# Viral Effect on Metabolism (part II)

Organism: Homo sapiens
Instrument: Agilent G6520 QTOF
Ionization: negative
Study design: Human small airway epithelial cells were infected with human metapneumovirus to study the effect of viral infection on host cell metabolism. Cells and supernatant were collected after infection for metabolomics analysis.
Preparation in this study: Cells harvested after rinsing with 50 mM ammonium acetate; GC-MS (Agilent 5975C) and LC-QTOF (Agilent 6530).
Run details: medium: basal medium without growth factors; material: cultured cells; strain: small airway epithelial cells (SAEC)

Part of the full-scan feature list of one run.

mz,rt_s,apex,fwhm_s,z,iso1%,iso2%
232.924,1230,9.5e3,123,-,-,-
406.542,1230,2.3e3,6,-,-,-
516.020,1230,2.0e3,9,-,-,-
177.043,1231,2.6e3,7,-,-,-
132.936,1231,2.1e3,57,-,-,-
232.937,1234,9.4e3,6,-,-,-
138.949,1234,2.4e3,6,-,-,-
285.112,1234,2.3e3,5,-,-,-
435.305,1234,2.3e3,6,-,-,-
275.234,1235,8.7e3,6,1,17,-
122.040,1235,7.3e3,6,1,12,-
176.055,1235,5.6e3,6,-,-,-
116.969,1235,2.5e3,6,-,-,-
476.356,1235,2.3e3,6,-,-,-
473.301,1235,1.9e3,6,-,-,-
210.932,1235,1.9e3,6,-,-,-
407.299,1236,1.1e4,6,1,30,-
208.083,1236,3.1e3,5,-,-,-
416.290,1236,2.0e3,6,-,-,-
172.968,1237,3.5e4,6,-,-,-
77.045,1237,6.4e3,6,-,-,-
194.949,1237,2.9e3,5,-,-,-
318.277,1237,1.9e3,6,-,-,-
154.956,1238,2.3e4,6,-,-,-
258.933,1238,5.3e3,6,-,-,-
248.985,1238,2.0e3,6,-,-,-
165.019,1242,9.0e4,198,-,-,-
166.023,1245,9.7e3,152,-,-,-
122.033,1246,7.8e3,157,1,11,-
247.055,1246,2.2e3,30,-,-,-
77.040,1247,6.2e3,167,-,-,-
459.310,1248,1.9e3,77,1,31,-
121.029,1249,9.0e4,221,-,-,-
408.281,1249,3.1e3,138,-,-,-
390.253,1251,3.0e3,116,-,-,-
449.289,1251,2.5e3,145,-,-,-
210.920,1251,2.1e3,12,-,-,-
285.098,1253,2.2e3,21,-,-,-
248.972,1254,2.1e3,28,-,-,-
435.285,1258,2.4e3,84,-,-,-
607.383,1258,2.0e3,222,-,-,-
476.335,1264,2.2e3,118,-,-,-
248.972,1271,1.8e3,42,-,-,-
138.941,1273,2.3e3,49,-,-,-
521.981,1276,4.3e3,13,1,16,-
122.968,1282,2.1e3,161,-,-,-
247.056,1285,2.1e3,42,-,-,-
249.022,1296,1.8e3,23,-,-,-
256.236,1304,2.1e3,83,-,-,-
285.046,1321,2.4e3,85,-,-,-
247.058,1323,2.4e3,9,-,-,-
198.955,1327,1.7e3,109,-,-,-
138.940,1330,2.4e3,333,-,-,-
249.021,1339,1.7e3,35,-,-,-
186.976,1352,2.0e3,42,-,-,-
186.978,1357,1.8e3,8,-,-,-
177.042,1359,2.7e3,165,-,-,-
210.920,1360,2.9e3,134,-,-,-
186.975,1364,2.1e3,14,-,-,-
253.020,1380,2.7e3,180,-,-,-
198.955,1381,1.8e3,137,-,-,-
186.975,1397,2.1e3,35,-,-,-
116.962,1400,4.0e3,380,-,-,-
982.995,1404,1.8e4,4,1,19,-
955.972,1404,3.7e3,4,-,-,-
214.915,1407,1.8e3,32,-,-,-
257.924,1408,2.8e3,251,-,-,-
186.978,1408,1.8e3,11,-,-,-
210.920,1420,3.1e3,41,-,-,-
186.975,1430,2.3e3,30,-,-,-
398.862,1434,2.7e3,199,-,-,-
440.871,1445,2.5e3,263,-,-,-
338.896,1450,3.2e3,172,-,-,-
186.977,1454,2.1e3,10,-,-,-
247.057,1460,2.5e3,164,1,18,-
358.879,1464,1.9e3,256,-,-,-
518.848,1468,2.0e3,237,-,-,-
397.864,1469,3.0e3,229,-,-,-
193.054,1473,2.0e3,284,-,-,-
288.912,1478,2.1e3,81,-,-,-
414.873,1484,2.9e3,224,-,-,-
396.864,1491,8.3e3,244,-,-,-
336.898,1492,1.6e4,274,-,-,-
192.903,1494,2.2e3,307,-,-,-
335.901,1496,4.3e3,262,-,-,-
475.840,1497,2.3e3,216,-,-,-
176.930,1508,2.2e3,241,-,-,-
132.936,1514,2.5e3,386,-,-,-
456.831,1516,2.4e3,210,-,-,-
395.867,1516,2.3e3,225,-,-,-
210.920,1517,3.7e3,117,-,-,-
356.994,1517,2.1e3,266,1,34,-
249.021,1519,1.8e3,26,-,-,-
249.022,1523,2.1e3,73,-,-,-
294.890,1525,1.9e3,161,-,-,-
476.839,1529,1.8e3,204,-,-,-
274.881,1530,2.6e3,244,-,-,-
534.807,1540,2.4e3,198,-,-,-
370.867,1542,2.5e3,205,-,-,-
249.023,1544,1.9e3,25,-,-,-
